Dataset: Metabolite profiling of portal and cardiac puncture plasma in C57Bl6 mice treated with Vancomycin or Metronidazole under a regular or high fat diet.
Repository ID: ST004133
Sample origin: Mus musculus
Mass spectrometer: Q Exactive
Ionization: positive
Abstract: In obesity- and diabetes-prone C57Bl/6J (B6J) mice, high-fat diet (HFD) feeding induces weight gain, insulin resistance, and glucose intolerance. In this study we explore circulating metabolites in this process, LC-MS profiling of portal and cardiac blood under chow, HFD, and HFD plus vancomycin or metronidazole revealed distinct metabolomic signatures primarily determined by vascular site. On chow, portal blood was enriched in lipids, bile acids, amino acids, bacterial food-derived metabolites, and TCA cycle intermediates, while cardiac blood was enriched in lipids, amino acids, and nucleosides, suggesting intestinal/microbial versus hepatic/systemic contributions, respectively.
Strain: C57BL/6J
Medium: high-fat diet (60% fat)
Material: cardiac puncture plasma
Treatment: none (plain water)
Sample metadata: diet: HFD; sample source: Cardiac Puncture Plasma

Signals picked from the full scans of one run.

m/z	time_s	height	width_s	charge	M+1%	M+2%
81.016	343	2.3e6	12	-	-	-
262.178	343	3.6e5	6	-	-	-
468.438	344	5.0e5	4	1	37	-
621.298	344	1.9e5	3	1	40	-
130.158	344	1.3e6	2	-	-	-
374.339	344	4.4e5	4	1	30	-
361.271	344	4.3e5	3	1	24	-
231.082	344	1.7e5	13	-	-	-
335.092	345	2.2e5	5	-	-	-
242.282	345	2.3e5	4	1	19	-
157.060	345	4.5e5	4	1	7	-
256.298	345	2.2e5	4	-	-	-
365.241	346	1.7e5	3	1	22	-
417.072	346	1.7e5	3	1	21	-
299.159	346	4.4e5	4	1	15	-
314.339	347	1.8e5	4	1	27	-
440.407	347	1.0e6	4	1	26	5
346.307	348	1.9e6	4	1	23	2
312.323	348	4.3e5	6	1	20	-
517.194	348	2.8e5	5	-	-	-
286.308	348	2.0e5	3	1	23	-
173.091	348	7.1e5	4	1	9	-
112.050	348	3.8e5	5	-	-	-
258.106	348	3.4e5	4	-	-	-
496.216	348	2.7e5	5	-	-	-
615.174	348	1.9e5	3	-	-	-
126.054	348	1.8e5	66	-	-	-
155.080	349	1.6e5	4	-	-	-
228.267	349	1.8e6	4	1	16	-
342.370	349	9.6e5	4	1	25	4
516.191	349	9.4e5	5	-	-	-
340.391	349	6.6e5	3	1	26	-
122.096	349	3.7e5	54	-	-	-
593.438	349	2.8e5	3	2	73	-
214.251	349	2.7e5	4	1	22	-
416.370	349	2.1e5	3	-	-	-
166.071	350	1.1e6	1	-	-	-
139.049	350	7.2e5	1	-	-	-
372.240	350	5.3e5	3	1	30	-
214.084	350	1.9e5	2	-	-	-
388.251	351	1.8e6	5	1	18	3
259.200	351	2.2e5	6	-	-	-
376.354	351	1.7e5	4	1	25	-
166.071	351	1.9e6	3	1	7	-
102.127	351	5.4e5	17	-	-	-
358.225	351	4.3e5	3	1	29	-
188.053	351	2.8e5	3	-	-	-
344.209	351	1.7e5	3	1	21	-
603.288	351	1.6e5	4	-	-	-
379.235	351	2.1e5	3	1	24	-
272.256	351	1.7e5	4	-	-	-
515.027	351	1.6e5	7	-	-	-
258.277	352	6.1e5	3	1	18	-
139.049	352	1.4e6	4	1	6	-
144.981	353	1.4e6	5	-	-	-
242.282	353	3.4e5	3	1	16	-
81.017	353	1.8e6	5	-	-	-
312.360	353	6.2e5	3	1	23	-
300.287	353	2.9e5	3	1	21	-
186.221	353	8.0e5	4	1	14	-
318.277	353	4.5e5	5	1	20	-
328.318	353	2.3e5	4	1	23	-
500.303	353	1.7e5	8	-	-	-
200.236	353	1.9e6	3	1	14	-
472.272	353	7.0e5	8	1	23	5
244.077	353	5.6e5	5	1	10	-
169.075	353	4.4e5	3	-	-	-
203.051	354	6.2e5	5	1	6	-
211.043	354	1.8e5	7	-	-	-
314.339	354	2.0e5	7	-	-	-
430.386	354	1.8e6	3	1	26	4
102.127	354	5.6e5	4	1	9	-
302.303	354	1.6e5	3	1	20	-
348.323	355	6.2e5	6	1	26	-
245.184	355	8.4e5	6	1	13	-
428.370	355	1.7e5	3	-	-	-
570.116	355	1.5e6	4	1	28	13
246.093	356	2.0e5	3	-	-	-
226.142	356	3.1e5	7	-	-	-
323.194	356	2.6e5	4	1	22	-
284.329	356	6.8e5	3	1	20	-
230.246	357	1.2e6	3	1	15	-
81.017	357	1.5e6	2	-	-	-
216.031	357	7.9e5	4	1	8	6
331.036	357	3.3e5	4	-	-	-
459.199	357	2.2e5	3	1	26	-
231.169	357	1.7e6	4	1	12	-
369.136	357	1.9e5	4	1	22	-
560.324	357	1.9e5	6	-	-	-
102.127	358	5.7e5	3	-	-	-
615.450	358	3.0e5	4	2	69	-
278.246	358	2.3e5	3	1	23	-
402.355	358	1.3e6	3	1	23	3
145.169	358	1.9e5	62	-	-	-
474.253	358	2.3e5	3	1	24	-
83.060	359	5.4e5	15	-	-	-
172.205	359	2.2e5	3	-	-	-
80.024	359	7.4e5	4	-	-	-
314.303	359	2.9e5	3	1	18	-
460.237	359	2.3e5	4	1	20	-
102.127	360	7.0e5	2	-	-	-
339.204	360	5.0e5	4	1	25	-
218.047	360	9.5e5	4	1	12	5
330.243	360	1.9e5	3	-	-	-
626.153	360	1.6e5	4	1	38	48
320.292	360	1.9e5	5	-	-	-
509.157	360	1.2e6	4	1	20	4
79.024	360	2.1e5	1	-	-	-
282.046	361	2.9e5	3	-	-	-
100.111	361	1.8e5	55	-	-	-
374.323	361	2.3e5	3	1	31	-
630.164	362	4.1e5	2	1	26	13
182.189	362	3.3e5	4	-	-	-
463.812	362	2.4e5	3	-	-	-
364.118	362	1.8e5	2	-	-	-
231.115	362	6.6e5	69	-	-	-
465.811	362	5.7e5	3	1	15	94
198.184	362	4.8e5	73	-	-	-
469.807	362	1.9e5	3	-	-	-
353.219	362	1.8e6	3	1	24	2
391.281	362	2.5e5	71	-	-	-
391.071	362	1.7e5	3	-	-	-
186.220	363	5.5e5	3	1	10	-
773.153	363	5.1e5	3	1	35	24
434.154	363	2.1e5	3	-	-	-
139.020	363	2.1e5	3	-	-	-
328.228	363	1.8e5	2	-	-	-
195.148	363	4.0e5	4	-	-	-
96.769	363	2.7e5	3	-	-	-
202.215	363	5.9e5	3	1	13	-
171.148	363	5.0e5	71	-	-	-
409.063	364	9.6e5	3	1	21	9
306.240	364	2.4e5	3	-	-	-
425.037	364	4.2e5	3	-	-	-
135.101	364	2.4e5	9	-	-	-
285.186	364	2.3e5	3	-	-	-
157.169	364	1.6e5	4	-	-	-
163.132	364	6.4e5	70	-	-	-
319.220	365	2.4e5	5	-	-	-
637.462	365	2.3e5	3	2	88	-
143.153	365	2.1e5	8	-	-	-
130.164	365	3.3e5	1	-	-	-
139.122	365	2.5e5	29	-	-	-
420.175	365	2.3e5	3	1	36	-
171.184	365	2.6e5	33	-	-	-
228.267	366	4.8e5	3	-	-	-
202.052	367	4.2e5	4	1	11	-
437.232	367	1.8e5	3	-	-	-
432.277	367	1.6e6	5	1	20	-
250.078	367	1.1e6	6	-	-	-
430.226	367	8.1e5	3	1	23	-
628.323	367	3.2e5	4	1	33	5
173.106	367	2.1e6	2	-	-	-
87.055	367	2.6e5	28	-	-	-
228.096	368	1.1e6	4	1	10	-
274.089	368	1.0e6	3	1	13	5
477.167	368	3.2e5	3	1	22	-
124.086	368	5.1e5	29	1	8	-
102.127	368	8.0e5	8	1	7	-
521.254	368	2.2e5	4	1	27	-
516.298	369	1.3e6	6	-	-	-
245.087	369	3.8e5	4	-	-	-
224.109	369	3.3e5	4	1	9	-
206.080	369	2.5e5	4	-	-	-
136.075	369	2.0e5	4	-	-	-
102.127	369	8.2e5	1	-	-	-
276.197	369	3.9e5	3	1	16	-
289.038	369	1.8e5	3	-	-	-
517.302	370	3.1e5	6	1	27	-
292.225	370	2.4e5	3	-	-	-
114.091	370	1.7e5	6	-	-	-
144.981	370	1.9e6	20	-	-	-
146.979	370	1.2e6	21	1	5	-
124.075	370	5.1e5	3	-	-	-
544.330	370	2.0e5	5	-	-	-
116.106	370	1.6e5	33	-	-	-
360.147	370	1.6e5	3	-	-	-
86.059	370	6.7e5	4	-	-	-
101.070	370	4.7e5	17	1	4	-
104.060	370	2.9e5	1	-	-	-
366.106	371	2.7e5	2	-	-	-
127.072	371	1.7e5	3	-	-	-
274.181	371	1.6e6	3	1	15	-
81.016	371	9.9e5	2	-	-	-
132.047	371	2.0e5	2	-	-	-
604.349	371	1.8e5	4	-	-	-
256.081	371	1.8e5	1	-	-	-
126.021	371	1.5e6	1	-	-	-
171.075	371	1.9e5	1	-	-	-
103.053	371	1.4e6	1	-	-	-
474.202	371	4.3e5	3	-	-	-
232.062	372	1.2e6	3	-	-	-
343.120	372	8.1e5	2	-	-	-
78.045	372	4.5e5	2	-	-	-
79.023	372	3.5e5	2	-	-	-
255.078	372	1.5e6	3	-	-	-
253.116	372	4.8e5	2	-	-	-
365.102	372	1.8e6	4	-	-	-
189.122	372	1.0e6	2	-	-	-
208.048	372	7.3e5	2	-	-	-
640.567	372	3.5e5	1	-	-	-
144.174	372	2.2e5	1	-	-	-
369.381	373	1.2e6	2	-	-	-
354.135	373	1.0e6	2	-	-	-
78.045	373	1.5e6	2	-	-	-
123.060	373	1.3e6	3	-	-	-
144.080	374	2.1e6	3	-	-	-
77.037	374	2.2e6	3	-	-	-
208.042	374	1.8e6	3	-	-	-
107.048	374	6.2e5	2	-	-	-
160.201	374	5.8e5	1	-	-	-
160.142	374	1.8e6	3	-	-	-
120.056	374	9.8e5	2	-	-	-
126.065	375	9.3e5	2	-	-	-
91.053	375	8.3e5	3	-	-	-
533.534	375	7.2e5	4	-	-	-
118.064	375	2.5e6	1	-	-	-
230.043	376	1.5e6	3	-	-	-
160.203	376	5.2e5	1	-	-	-
454.075	376	2.1e6	2	-	-	-
331.066	376	1.6e6	3	-	-	-
144.981	376	1.1e6	14	-	-	-
398.030	377	1.4e6	6	-	-	-
204.089	377	3.8e5	2	-	-	-
626.075	377	1.8e6	3	-	-	-
248.166	377	1.0e6	3	-	-	-
160.144	377	6.8e5	2	-	-	-
198.184	377	6.5e5	19	-	-	-
127.019	377	7.9e5	4	-	-	-
163.132	377	7.5e5	21	-	-	-
271.273	377	1.9e5	2	-	-	-
376.048	378	2.5e6	3	-	-	-
108.011	378	2.0e6	4	-	-	-
127.021	378	2.0e6	3	-	-	-
773.069	378	5.8e5	3	-	-	-
503.059	378	5.1e5	2	-	-	-
128.025	378	1.5e6	4	-	-	-
523.045	378	1.0e6	3	-	-	-
333.124	378	4.9e5	2	-	-	-
83.060	378	4.2e5	18	-	-	-
309.178	378	3.2e5	2	-	-	-
167.047	378	2.3e6	4	-	-	-
204.060	378	8.6e5	2	-	-	-
149.999	378	4.3e5	4	-	-	-
627.077	378	2.5e5	2	-	-	-
775.065	378	1.9e5	1	-	-	-
143.048	378	7.0e5	3	-	-	-
204.032	378	6.4e5	2	-	-	-
319.109	378	4.4e5	3	-	-	-
466.326	378	2.8e5	1	-	-	-
232.168	378	2.1e5	1	-	-	-
152.106	379	2.6e6	3	1	13	-
130.158	379	6.6e5	7	-	-	-
151.096	379	6.1e5	16	-	-	-
273.016	379	6.0e5	3	-	-	-
126.030	379	3.0e5	2	-	-	-
149.022	379	1.7e5	1	-	-	-
464.310	379	2.1e5	2	-	-	-
173.200	379	1.7e5	10	-	-	-
286.272	379	5.2e5	4	-	-	-
140.999	379	3.4e5	13	-	-	-
143.153	379	2.9e5	5	-	-	-
278.123	379	2.5e5	3	-	-	-
300.199	379	2.5e5	16	-	-	-
189.029	379	2.0e5	2	-	-	-
334.116	379	1.9e5	3	-	-	-
681.488	379	1.8e5	2	2	74	-
80.020	379	2.1e5	10	-	-	-
130.060	379	1.9e5	5	-	-	-
169.985	380	8.7e5	4	-	-	-
524.272	380	3.8e5	3	1	33	-
149.006	380	2.2e5	3	-	-	-
341.081	380	1.8e5	2	-	-	-
239.147	380	4.1e5	17	-	-	-
75.099	380	3.6e5	17	-	-	-
141.065	380	2.8e5	3	-	-	-
145.169	380	2.4e5	5	-	-	-
199.041	380	2.2e5	3	-	-	-
87.055	380	2.0e5	6	-	-	-
344.225	380	1.6e5	2	-	-	-
173.164	381	7.4e5	4	1	11	-
257.093	381	4.4e5	3	-	-	-
240.179	381	2.5e5	5	-	-	-
457.310	381	2.1e5	3	-	-	-
230.063	381	2.0e5	5	-	-	-
196.153	381	2.0e5	4	-	-	-
195.122	381	1.0e6	18	-	-	-
123.091	381	2.0e5	13	-	-	-
438.295	381	4.6e5	3	1	27	-
132.101	381	4.2e5	4	-	-	-
116.106	381	2.4e5	5	-	-	-
128.070	381	1.7e5	6	-	-	-
139.122	381	2.7e5	17	-	-	-
220.107	381	2.1e5	3	-	-	-
423.268	381	1.9e5	2	-	-	-
349.047	381	1.9e5	2	-	-	-
605.918	381	1.9e5	2	2	65	-
476.303	382	1.6e6	4	1	23	-
327.065	382	1.4e6	4	-	-	-
114.091	382	1.9e5	10	-	-	-
349.119	382	1.6e5	3	-	-	-
256.174	382	2.0e5	12	-	-	-
275.169	382	2.3e5	3	-	-	-
528.295	382	2.3e5	3	-	-	-
548.272	382	3.1e5	3	1	28	-
588.354	382	1.7e5	4	-	-	-
481.259	383	1.8e5	4	-	-	-
111.091	383	1.7e5	6	-	-	-
103.053	384	2.2e5	3	-	-	-
455.331	384	1.7e5	3	-	-	-
281.111	384	2.6e6	3	1	14	-
560.323	384	1.5e6	6	1	31	-
220.062	384	1.9e5	3	-	-	-
233.127	384	1.6e5	2	-	-	-
604.141	384	2.2e6	3	1	33	26
121.064	384	7.9e5	4	1	11	-
565.279	384	5.5e5	5	1	28	-
138.090	384	4.9e5	4	-	-	-
226.052	384	2.6e6	4	1	13	-
425.078	384	1.8e6	4	-	-	-
504.304	384	6.0e5	3	1	25	-
217.103	384	2.7e5	8	-	-	-
524.272	385	3.8e5	3	1	27	-
427.073	385	1.9e5	2	-	-	-
216.084	385	7.1e5	21	-	-	-
405.091	385	6.8e5	4	-	-	-
626.122	385	5.5e5	4	1	41	-
122.096	385	3.1e5	17	-	-	-
261.129	385	2.2e5	6	-	-	-
103.053	385	1.8e5	1	-	-	-
158.026	385	9.0e5	20	-	-	-
426.081	385	3.3e5	4	-	-	-
128.081	385	2.1e5	2	-	-	-
258.190	385	1.8e5	3	-	-	-
316.209	385	1.8e5	3	-	-	-
124.086	385	5.2e5	18	-	-	-
447.060	385	1.6e5	4	-	-	-
262.117	385	1.6e5	3	-	-	-
244.225	386	3.2e5	3	-	-	-
308.192	386	2.3e5	3	-	-	-
121.087	386	2.3e5	4	-	-	-
246.015	386	1.2e6	6	-	-	-
193.096	386	6.7e5	4	-	-	-
205.096	386	3.9e5	3	-	-	-
272.231	386	2.8e5	3	-	-	-
468.305	386	2.7e5	3	-	-	-
512.464	386	3.2e5	3	1	39	-
264.050	387	6.0e5	3	1	13	7
277.173	387	2.8e5	4	-	-	-
126.054	387	1.7e5	10	-	-	-
500.271	387	5.4e5	3	1	28	-
285.288	387	2.2e5	2	-	-	-
171.185	388	3.7e5	17	-	-	-
441.279	388	3.5e5	3	1	37	-
102.127	388	1.3e6	13	-	-	-
476.271	388	8.8e5	3	1	29	-
315.135	388	7.4e5	3	-	-	-
443.294	388	1.7e6	4	1	21	-
385.376	388	4.2e5	3	-	-	-
220.135	388	3.6e5	3	-	-	-
203.109	388	1.8e5	2	-	-	-
81.017	388	8.0e5	6	-	-	-
762.459	389	4.7e5	2	1	50	-
77.293	389	2.9e5	2	-	-	-
468.342	389	2.2e5	2	-	-	-
617.349	389	4.7e5	2	1	44	-
410.291	389	4.2e5	5	-	-	-
171.148	389	2.6e6	2	-	-	-
120.080	389	1.4e6	3	1	11	-
639.331	389	7.3e5	2	1	33	-
661.313	389	1.8e5	3	-	-	-
353.142	389	1.1e6	4	1	17	-
90.275	390	2.2e5	3	-	-	-
409.288	390	2.0e6	6	-	-	-
373.123	390	6.2e5	3	1	18	-
264.193	390	2.5e5	4	1	18	-
786.592	390	1.8e5	5	-	-	-
452.274	390	1.7e5	2	-	-	-
449.281	390	1.8e6	5	1	29	4
367.267	390	1.7e5	3	-	-	-
156.137	391	2.7e5	4	-	-	-
114.065	391	5.5e5	1	-	-	-
156.101	391	4.5e5	5	-	-	-
102.127	391	1.3e6	1	-	-	-
272.206	391	8.1e5	5	-	-	-
173.077	391	3.3e5	4	-	-	-
106.823	391	3.2e5	6	-	-	-
146.153	391	3.3e5	3	-	-	-
140.999	391	3.3e5	1	-	-	-
172.151	391	3.0e5	4	-	-	-
101.070	392	7.8e5	11	1	7	-
100.111	392	6.6e5	3	-	-	-
214.154	392	5.1e5	5	2	23	-
128.106	392	4.0e5	6	-	-	-
87.055	392	2.0e5	5	-	-	-
167.153	392	1.7e5	6	-	-	-
90.976	392	4.6e5	8	-	-	-
396.179	392	2.4e5	5	-	-	-
102.127	392	1.4e6	1	-	-	-
204.040	392	1.9e5	2	-	-	-
